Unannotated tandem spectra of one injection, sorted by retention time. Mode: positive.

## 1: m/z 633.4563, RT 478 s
above 50% of base peak: 633.457 | 15-50%: 337.105

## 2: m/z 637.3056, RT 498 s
above 50% of base peak: 581.244 | 15-50%: 337.023, 393.085, 525.181, 582.248, 637.307 | 4-15%: 147.116, 239.044, 394.094, 469.118, 526.184, 583.245 | below 4%: 337.104, 338.026, 355.035, 395.098, 449.155, 527.191

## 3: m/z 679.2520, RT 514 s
above 50% of base peak: 365.136 | 15-50%: 337.104, 366.139 | 4-15%: 338.107 | below 4%: 243.099, 337.045, 367.140

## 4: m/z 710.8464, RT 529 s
above 50% of base peak: 365.136 | 15-50%: 117.091, 337.106, 366.138 | 4-15%: 80.949, 87.044, 108.085, 115.076, 137.107, 166.128, 175.130, 233.173, 367.142, 679.453

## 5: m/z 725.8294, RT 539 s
above 50% of base peak: 725.834 | 4-15%: 184.075, 233.175, 337.103, 365.138, 380.248, 389.257, 409.270, 409.770, 438.288, 438.785, 467.313, 496.330, 525.352, 542.495, 563.378, 621.415, 666.483

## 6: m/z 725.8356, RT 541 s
above 50% of base peak: 725.833 | 4-15%: 117.089, 337.106, 389.250, 409.270, 438.288, 438.792, 447.289, 467.310, 496.335, 525.353, 542.493, 554.373, 621.417, 666.487, 667.495, 679.458 | below 4%: 409.766

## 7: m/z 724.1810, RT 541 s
above 50% of base peak: 157.121, 186.125, 337.101, 351.220, 380.249, 389.253, 447.296, 467.311, 467.812, 505.337, 542.496, 563.376, 612.418, 621.419, 666.492, 679.462 | 15-50%: 157.105, 468.309

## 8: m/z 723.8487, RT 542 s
above 50% of base peak: 117.090, 337.100, 409.265, 438.284, 447.296, 467.312, 525.348, 542.489 | 15-50%: 157.102, 351.223, 380.248, 389.246, 496.333, 496.837, 505.332, 563.379, 621.427, 666.475

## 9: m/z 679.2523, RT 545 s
above 50% of base peak: 365.135 | 15-50%: 337.105, 366.140 | 4-15%: 338.108 | below 4%: 339.110, 367.144

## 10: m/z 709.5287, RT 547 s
above 50% of base peak: 365.136 | 15-50%: 366.138 | 4-15%: 87.045, 99.082, 108.086, 115.075, 117.090, 137.106, 157.123, 166.126, 175.134, 233.175, 337.105, 367.141, 447.295 | below 4%: 389.251, 505.330, 563.379

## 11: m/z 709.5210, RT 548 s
above 50% of base peak: 365.136 | 15-50%: 366.139 | 4-15%: 87.045, 99.080, 108.085, 115.075, 117.090, 157.120, 166.128, 175.133, 233.175, 337.105, 367.142, 389.248, 447.298, 505.332, 563.379 | below 4%: 195.149

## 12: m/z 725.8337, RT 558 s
above 50% of base peak: 725.834 | 4-15%: 117.091, 337.107, 380.248, 389.248, 409.266, 438.288, 467.307, 496.832 | below 4%: 313.194, 361.270, 371.240, 447.293, 496.324, 525.351, 563.375, 621.415, 679.461

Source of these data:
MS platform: maXis
Study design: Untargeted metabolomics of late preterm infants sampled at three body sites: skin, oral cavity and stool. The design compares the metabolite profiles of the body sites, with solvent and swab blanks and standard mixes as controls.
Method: C18 RP-UPLC maXis Impact positive mode
Run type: blank
